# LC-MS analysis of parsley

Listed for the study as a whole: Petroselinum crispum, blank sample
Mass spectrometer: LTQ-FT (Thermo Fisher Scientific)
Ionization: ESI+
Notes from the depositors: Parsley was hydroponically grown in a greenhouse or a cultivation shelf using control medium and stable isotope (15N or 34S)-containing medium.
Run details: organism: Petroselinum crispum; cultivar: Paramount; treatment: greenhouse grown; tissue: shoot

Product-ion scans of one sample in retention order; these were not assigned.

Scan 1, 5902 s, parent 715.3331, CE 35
| mass | Intensity |
| ---: | ---: |
| 465.2854 | 228 |
| 491.4891 | 350 |
| 503.4693 | 233 |
| 519.3267 | 999 |
| 525.4113 | 218 |
| 613.4709 | 290 |
| 642.2892 | 406 |
| 657.7833 | 247 |
| 669.4255 | 334 |
| 697.5371 | 438 |

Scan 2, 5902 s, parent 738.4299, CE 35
| mass | Intensity |
| ---: | ---: |
| 234.9460 | 285 |
| 235.9921 | 147 |
| 279.1278 | 145 |
| 366.8797 | 205 |
| 367.9230 | 154 |
| 498.8539 | 157 |
| 541.0648 | 757 |
| 542.1671 | 999 |
| 704.0142 | 188 |
| 721.2708 | 244 |

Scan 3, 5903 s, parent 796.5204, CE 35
| mass | Intensity |
| ---: | ---: |
| 447.4761 | 258 |
| 481.2933 | 264 |
| 519.3547 | 500 |
| 527.4139 | 328 |
| 611.0739 | 322 |
| 635.8021 | 459 |
| 667.0912 | 362 |
| 737.7141 | 568 |
| 753.4077 | 417 |
| 779.3814 | 999 |

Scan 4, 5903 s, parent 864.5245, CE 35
| mass | Intensity |
| ---: | ---: |
| 349.2343 | 69 |
| 502.4182 | 146 |
| 520.0070 | 126 |
| 603.5197 | 88 |
| 648.5273 | 146 |
| 666.2618 | 265 |
| 684.0914 | 438 |
| 794.2969 | 84 |
| 829.5536 | 184 |
| 848.0625 | 999 |

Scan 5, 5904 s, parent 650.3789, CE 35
| mass | Intensity |
| ---: | ---: |
| 190.9646 | 200 |
| 234.8911 | 214 |
| 278.9382 | 101 |
| 309.0220 | 128 |
| 323.0220 | 73 |
| 410.9396 | 96 |
| 452.4246 | 75 |
| 453.0482 | 999 |
| 614.9306 | 187 |
| 632.5205 | 78 |

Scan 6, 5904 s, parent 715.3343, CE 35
| mass | Intensity |
| ---: | ---: |
| 411.1399 | 248 |
| 437.2722 | 233 |
| 519.4221 | 999 |
| 520.5414 | 330 |
| 547.5546 | 283 |
| 559.0715 | 222 |
| 657.4011 | 252 |
| 697.4759 | 623 |
| 698.4643 | 418 |
| 699.3670 | 258 |

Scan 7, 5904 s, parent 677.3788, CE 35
| mass | Intensity |
| ---: | ---: |
| 280.7165 | 491 |
| 371.3112 | 293 |
| 385.2209 | 444 |
| 537.4253 | 609 |
| 545.7700 | 584 |
| 590.4372 | 298 |
| 616.8929 | 359 |
| 618.8287 | 382 |
| 619.5618 | 823 |
| 660.0482 | 999 |

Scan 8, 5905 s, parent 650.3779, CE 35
| mass | Intensity |
| ---: | ---: |
| 190.9727 | 166 |
| 235.1679 | 171 |
| 264.9991 | 58 |
| 278.8744 | 132 |
| 309.0179 | 88 |
| 323.0189 | 63 |
| 411.0640 | 97 |
| 453.0448 | 999 |
| 614.7593 | 220 |
| 632.6462 | 61 |

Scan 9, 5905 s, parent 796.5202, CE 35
| mass | Intensity |
| ---: | ---: |
| 406.4356 | 671 |
| 489.5286 | 759 |
| 590.5681 | 648 |
| 633.5162 | 780 |
| 698.0326 | 545 |
| 713.5876 | 656 |
| 723.7280 | 726 |
| 737.4163 | 794 |
| 765.6567 | 568 |
| 779.7701 | 999 |

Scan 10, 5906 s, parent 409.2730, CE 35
| mass | Intensity |
| ---: | ---: |
| 201.0821 | 191 |
| 211.1914 | 137 |
| 213.0948 | 170 |
| 221.1666 | 264 |
| 287.2781 | 206 |
| 335.2400 | 127 |
| 349.3059 | 158 |
| 351.1498 | 472 |
| 390.3514 | 204 |
| 391.2954 | 999 |

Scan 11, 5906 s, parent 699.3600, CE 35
| mass | Intensity |
| ---: | ---: |
| 237.2273 | 297 |
| 238.1288 | 357 |
| 312.2432 | 259 |
| 497.2038 | 444 |
| 498.0928 | 999 |
| 499.1407 | 997 |
| 500.2509 | 567 |
| 501.2921 | 716 |
| 662.9714 | 352 |
| 681.0427 | 395 |

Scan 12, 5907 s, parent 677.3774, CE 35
| mass | Intensity |
| ---: | ---: |
| 459.0698 | 248 |
| 491.7361 | 237 |
| 519.4648 | 302 |
| 604.3217 | 194 |
| 618.0005 | 255 |
| 633.5803 | 209 |
| 641.7408 | 355 |
| 659.4833 | 999 |
| 660.4564 | 759 |
| 661.3052 | 569 |

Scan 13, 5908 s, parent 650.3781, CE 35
| mass | Intensity |
| ---: | ---: |
| 191.0425 | 169 |
| 234.9644 | 212 |
| 265.0868 | 85 |
| 279.0532 | 109 |
| 309.0799 | 77 |
| 323.0276 | 68 |
| 410.9328 | 138 |
| 453.1273 | 999 |
| 614.2082 | 64 |
| 614.9022 | 161 |

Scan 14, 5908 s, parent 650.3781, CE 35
| mass | Intensity |
| ---: | ---: |
| 190.9420 | 101 |
| 234.9734 | 111 |
| 271.0742 | 999 |
| 279.0062 | 61 |
| 411.0570 | 76 |
| 453.0628 | 502 |
| 454.1631 | 337 |
| 519.0629 | 635 |
| 614.8972 | 62 |
| 615.9325 | 101 |

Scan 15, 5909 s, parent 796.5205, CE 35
| mass | Intensity |
| ---: | ---: |
| 475.4570 | 420 |
| 521.7573 | 543 |
| 531.2857 | 428 |
| 577.1536 | 502 |
| 665.5545 | 429 |
| 670.3568 | 555 |
| 737.6389 | 570 |
| 739.7278 | 696 |
| 751.4843 | 645 |
| 779.5685 | 999 |

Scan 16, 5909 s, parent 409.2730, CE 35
| mass | Intensity |
| ---: | ---: |
| 157.1934 | 108 |
| 181.2350 | 160 |
| 201.0719 | 122 |
| 220.9855 | 149 |
| 281.2318 | 107 |
| 287.2994 | 221 |
| 351.2436 | 109 |
| 363.1818 | 126 |
| 390.4004 | 196 |
| 391.3054 | 999 |

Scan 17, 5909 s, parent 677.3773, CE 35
| mass | Intensity |
| ---: | ---: |
| 207.1591 | 233 |
| 311.3760 | 314 |
| 453.2012 | 733 |
| 537.4897 | 258 |
| 591.3762 | 255 |
| 618.6663 | 250 |
| 643.5550 | 305 |
| 659.3351 | 999 |
| 660.1673 | 307 |
| 661.3350 | 288 |

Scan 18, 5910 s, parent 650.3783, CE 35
| mass | Intensity |
| ---: | ---: |
| 190.9214 | 160 |
| 234.9400 | 164 |
| 271.1278 | 706 |
| 278.8892 | 102 |
| 309.0838 | 89 |
| 411.0541 | 130 |
| 453.0604 | 999 |
| 454.2117 | 295 |
| 519.1435 | 465 |
| 615.0071 | 124 |

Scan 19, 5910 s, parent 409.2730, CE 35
| mass | Intensity |
| ---: | ---: |
| 201.2552 | 166 |
| 211.2044 | 235 |
| 221.0988 | 207 |
| 229.1214 | 170 |
| 287.1718 | 277 |
| 300.3079 | 210 |
| 349.1945 | 146 |
| 373.3439 | 150 |
| 390.4232 | 269 |
| 391.3332 | 999 |

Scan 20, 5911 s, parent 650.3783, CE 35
| mass | Intensity |
| ---: | ---: |
| 190.9795 | 215 |
| 234.8911 | 187 |
| 271.0598 | 864 |
| 272.1459 | 824 |
| 453.1115 | 999 |
| 454.1603 | 746 |
| 455.1129 | 774 |
| 519.0861 | 239 |
| 520.1255 | 803 |
| 616.9152 | 337 |

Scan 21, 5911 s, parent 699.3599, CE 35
| mass | Intensity |
| ---: | ---: |
| 325.0081 | 337 |
| 437.2668 | 335 |
| 497.2737 | 462 |
| 499.0316 | 885 |
| 500.1526 | 429 |
| 501.4102 | 677 |
| 593.3071 | 344 |
| 662.8347 | 581 |
| 680.6959 | 999 |
| 681.7203 | 489 |

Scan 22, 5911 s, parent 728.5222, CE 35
| mass | Intensity |
| ---: | ---: |
| 532.3605 | 140 |
| 577.5682 | 128 |
| 599.5347 | 999 |
| 661.4608 | 107 |
| 666.2234 | 115 |
| 684.1506 | 188 |
| 692.5346 | 149 |
| 709.9263 | 202 |
| 710.7426 | 331 |
| 711.4824 | 406 |

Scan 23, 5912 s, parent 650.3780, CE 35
| mass | Intensity |
| ---: | ---: |
| 191.0480 | 228 |
| 234.8825 | 202 |
| 271.0709 | 880 |
| 411.0028 | 171 |
| 452.5093 | 122 |
| 453.1169 | 999 |
| 454.0576 | 520 |
| 519.1033 | 505 |
| 614.8282 | 127 |
| 615.8861 | 120 |

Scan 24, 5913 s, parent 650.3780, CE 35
| mass | Intensity |
| ---: | ---: |
| 190.9108 | 222 |
| 271.0076 | 609 |
| 272.1186 | 649 |
| 410.9790 | 165 |
| 453.1592 | 999 |
| 454.2772 | 626 |
| 455.1572 | 635 |
| 519.2349 | 212 |
| 520.1210 | 621 |
| 616.8841 | 295 |

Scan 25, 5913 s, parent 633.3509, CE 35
| mass | Intensity |
| ---: | ---: |
| 295.3535 | 283 |
| 451.3672 | 214 |
| 561.7435 | 200 |
| 573.6307 | 370 |
| 575.4790 | 999 |
| 589.4459 | 317 |
| 597.5281 | 256 |
| 603.0703 | 194 |
| 615.1879 | 930 |
| 615.9118 | 289 |

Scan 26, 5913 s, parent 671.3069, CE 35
| mass | Intensity |
| ---: | ---: |
| 311.3716 | 366 |
| 392.9206 | 396 |
| 538.1221 | 295 |
| 582.8360 | 323 |
| 597.2951 | 418 |
| 613.3640 | 766 |
| 621.1678 | 293 |
| 652.3055 | 814 |
| 653.0692 | 576 |
| 653.7259 | 999 |

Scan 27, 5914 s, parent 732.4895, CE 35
| mass | Intensity |
| ---: | ---: |
| 503.3989 | 690 |
| 535.4645 | 999 |
| 611.2492 | 175 |
| 647.3352 | 168 |
| 665.5590 | 169 |
| 672.4462 | 225 |
| 679.5364 | 852 |
| 696.8140 | 231 |
| 713.4623 | 234 |
| 714.8777 | 608 |

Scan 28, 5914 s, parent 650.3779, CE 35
| mass | Intensity |
| ---: | ---: |
| 191.0435 | 236 |
| 235.0937 | 270 |
| 271.0020 | 752 |
| 272.0879 | 830 |
| 453.1133 | 926 |
| 454.1315 | 835 |
| 455.0560 | 999 |
| 519.0803 | 233 |
| 520.1976 | 860 |
| 616.8549 | 404 |

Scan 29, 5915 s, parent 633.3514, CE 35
| mass | Intensity |
| ---: | ---: |
| 425.4847 | 134 |
| 431.3061 | 126 |
| 559.4724 | 180 |
| 571.7393 | 229 |
| 573.4700 | 453 |
| 575.4610 | 244 |
| 577.3194 | 157 |
| 597.3873 | 259 |
| 614.5643 | 145 |
| 615.4112 | 999 |

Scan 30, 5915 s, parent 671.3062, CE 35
| mass | Intensity |
| ---: | ---: |
| 483.4069 | 377 |
| 545.2470 | 265 |
| 597.3120 | 287 |
| 611.2464 | 568 |
| 613.3249 | 730 |
| 635.2706 | 268 |
| 638.5339 | 313 |
| 643.3024 | 291 |
| 652.5274 | 416 |
| 653.4139 | 999 |
